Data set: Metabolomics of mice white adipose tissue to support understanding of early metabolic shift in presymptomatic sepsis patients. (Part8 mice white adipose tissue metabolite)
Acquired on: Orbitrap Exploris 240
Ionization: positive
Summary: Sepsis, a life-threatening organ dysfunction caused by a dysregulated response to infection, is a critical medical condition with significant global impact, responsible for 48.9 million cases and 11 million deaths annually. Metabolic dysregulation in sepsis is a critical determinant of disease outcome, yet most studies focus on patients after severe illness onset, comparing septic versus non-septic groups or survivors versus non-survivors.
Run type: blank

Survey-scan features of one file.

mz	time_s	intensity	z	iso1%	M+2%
73.065	1	3.9e6	-	-	-
132.958	1	9.4e5	-	-	-
132.958	5	1.7e6	-	-	-
117.959	5	9.4e5	-	-	-
150.969	5	8.9e5	-	-	-
132.958	7	1.8e6	-	-	-
150.969	7	9.0e5	1	2	-
117.959	11	1.2e6	-	-	-
159.013	15	7.9e5	-	-	-
118.086	16	8.5e5	-	-	-
117.959	18	1.3e6	-	-	-
431.819	18	4.9e5	1	19	19
117.959	22	1.4e6	-	-	-
117.959	27	1.4e6	-	-	-
89.964	29	5.2e5	-	-	-
117.959	32	1.5e6	-	-	-
118.086	33	8.8e5	-	-	-
118.086	40	8.8e5	-	-	-
89.964	40	6.6e5	-	-	-
134.003	59	1.8e6	1	2	-
106.008	59	1.4e6	-	-	-
124.018	59	4.9e5	-	-	-
84.960	61	1.5e6	-	-	-
120.957	61	1.4e6	-	-	-
119.959	61	8.3e5	-	-	-
76.967	61	4.6e5	-	-	-
138.967	61	4.5e5	-	-	-
118.086	63	8.2e5	-	-	-
226.951	65	1.0e6	-	-	-
90.977	65	5.5e5	-	-	-
115.037	65	4.5e5	-	-	-
106.086	74	1.3e6	1	4	-
153.092	74	1.1e6	1	6	-
148.097	77	1.1e6	1	7	-
130.086	77	8.9e5	1	6	-
118.086	80	1.0e6	-	-	-
171.169	84	5.8e8	1	7	1
170.163	84	7.0e6	-	-	-
103.039	84	3.2e6	1	4	-
69.137	84	1.9e6	-	-	-
341.331	84	1.9e6	-	-	-
172.167	84	1.5e6	-	-	-
111.148	84	1.1e6	-	-	-
202.078	84	1.4e6	-	-	-
118.086	92	1.1e6	-	-	-
164.092	93	1.5e6	1	7	-
162.956	94	6.1e5	-	-	-
462.825	94	5.0e5	1	18	18
74.096	103	2.6e6	1	5	-
80.049	112	1.5e6	1	6	-
222.112	113	1.2e6	1	14	2
224.128	115	8.6e6	1	13	1
118.086	117	8.8e5	-	-	-
118.086	124	9.1e5	-	-	-
118.086	129	8.7e5	-	-	-
134.081	131	7.5e5	1	5	-
118.086	141	9.0e5	-	-	-
117.959	152	1.5e6	-	-	-
118.086	158	9.0e5	-	-	-
89.964	171	7.4e5	-	-	-
118.086	173	8.9e5	-	-	-
118.086	199	8.9e5	-	-	-
89.964	201	7.7e5	1	3	-
118.086	202	8.7e5	-	-	-
117.959	214	1.5e6	-	-	-
118.086	230	9.2e5	-	-	-
117.959	234	1.5e6	-	-	-
89.964	234	7.9e5	-	-	-
118.086	238	9.9e5	-	-	-
142.165	241	2.1e7	1	7	1
96.159	241	1.1e7	1	5	-
242.089	241	6.9e5	1	9	12
141.158	243	2.7e6	-	-	-
95.153	243	1.5e6	1	5	2
118.086	246	1.1e6	-	-	-
89.964	247	6.5e5	-	-	-
117.959	252	1.5e6	-	-	-
222.112	254	3.2e6	1	13	-
80.049	257	2.4e6	1	5	-
224.128	258	2.1e7	1	13	1
189.073	261	4.9e5	1	8	-
117.959	262	1.3e6	-	-	-
167.091	262	7.4e5	1	7	-
152.107	263	4.8e5	1	11	-
132.958	263	4.7e5	-	-	-
118.086	263	1.0e6	-	-	-
132.958	271	6.0e5	-	-	-
132.958	282	7.1e5	-	-	-
194.117	285	8.1e6	1	13	1
118.086	286	1.0e6	-	-	-
118.086	291	1.0e6	-	-	-
132.958	291	8.2e5	-	-	-
252.159	293	1.0e6	1	14	-
132.958	299	8.4e5	-	-	-
118.086	301	9.9e5	-	-	-
223.117	306	1.1e6	-	-	-
151.096	309	1.8e6	1	7	-
89.060	309	6.1e5	1	5	-
118.086	311	1.0e6	-	-	-
150.969	312	5.5e5	-	-	-
208.133	314	1.2e6	1	12	-
117.959	314	8.4e5	-	-	-
151.096	314	1.1e6	-	-	-
117.959	317	8.0e5	-	-	-
192.138	320	8.7e5	1	14	-
132.958	322	9.8e5	-	-	-
150.969	322	6.1e5	-	-	-
117.959	324	8.3e5	-	-	-
132.958	327	1.1e6	-	-	-
118.086	327	1.0e6	-	-	-
132.958	330	1.1e6	-	-	-
252.159	330	7.4e5	1	14	-
128.131	331	5.7e7	1	7	-
127.125	331	1.2e7	-	-	-
174.136	331	1.7e8	1	9	1
173.130	331	1.0e7	-	-	-
196.118	331	4.1e6	1	9	-
574.313	331	2.9e6	1	27	14
157.110	331	2.4e6	1	10	-
274.061	331	1.7e6	1	11	10
401.185	331	1.4e6	1	21	16
573.306	331	1.4e6	-	-	-
746.435	331	1.1e6	1	47	15
137.087	331	1.1e6	1	10	-
156.104	331	1.1e6	-	-	-
347.265	331	9.5e5	1	20	-
126.118	331	9.2e5	-	-	-
596.295	331	8.1e5	1	19	-
601.273	331	7.4e5	2	82	-
612.263	331	7.0e5	2	79	-
823.344	331	6.5e5	1	46	-
175.134	331	5.7e5	-	-	-
801.361	331	5.6e5	1	37	24
558.341	331	5.6e5	-	-	-
679.851	331	5.4e5	2	50	-
611.761	331	5.3e5	-	-	-
687.333	331	5.3e5	2	58	-
138.093	331	4.9e5	-	-	-
600.770	331	4.9e5	-	-	-
793.375	331	4.6e5	2	64	-
80.049	333	6.8e5	-	-	-
117.959	338	7.6e5	-	-	-
150.969	339	6.4e5	-	-	-
118.086	340	9.8e5	-	-	-
195.123	340	6.5e6	1	9	1
89.060	340	7.6e5	1	4	-
133.086	340	6.6e5	1	6	-
132.958	348	1.1e6	-	-	-
269.159	348	5.0e5	1	14	-
117.959	349	6.7e5	-	-	-
118.086	352	9.6e5	-	-	-
253.128	356	6.2e5	-	-	-
132.958	357	1.2e6	-	-	-
118.086	357	9.9e5	-	-	-
239.149	361	5.5e6	1	11	1
256.175	361	4.9e5	1	10	-
225.121	368	6.1e5	1	11	-
159.065	369	4.2e6	1	8	-
132.958	369	1.2e6	-	-	-
314.181	369	4.8e5	-	-	-
199.058	370	2.0e6	1	8	-
316.212	370	5.7e5	1	17	-
117.055	371	1.6e6	1	5	-
209.138	372	4.5e5	-	-	-
155.154	372	7.2e6	1	10	1
283.175	373	2.8e6	1	14	-
300.202	373	2.2e6	1	12	-
358.207	379	6.4e5	1	13	-
183.102	380	5.3e5	1	11	-
130.159	382	2.0e6	1	8	-
344.228	382	3.9e6	1	16	-
114.091	382	1.9e6	1	7	-
327.201	382	1.3e6	1	14	-
272.186	383	9.1e5	1	15	-
253.164	384	5.1e5	1	12	-
402.233	386	7.0e5	1	18	-
132.958	386	1.3e6	-	-	-
118.086	386	9.3e5	-	-	-
388.254	389	6.0e6	1	18	3
132.958	389	1.3e6	-	-	-
117.070	389	9.3e5	1	9	-
205.083	389	9.1e5	1	12	-
371.228	389	6.1e5	1	16	-
227.175	391	3.5e6	1	12	-
174.149	392	8.4e5	1	10	-
446.260	392	4.7e5	1	20	-
432.280	395	3.0e6	1	20	4
132.958	397	1.3e6	-	-	-
476.307	400	2.5e6	1	23	4
132.958	400	1.3e6	-	-	-
520.333	404	2.0e6	1	26	5
275.113	404	8.7e5	1	13	-
186.149	404	5.0e5	-	-	-
340.259	405	6.8e5	1	23	-
206.154	405	5.1e5	1	14	-
315.105	406	6.5e5	1	13	-
564.359	407	1.6e6	1	29	-
132.958	408	1.4e6	-	-	-
193.143	408	5.0e5	1	11	-
608.385	410	1.0e6	1	31	-
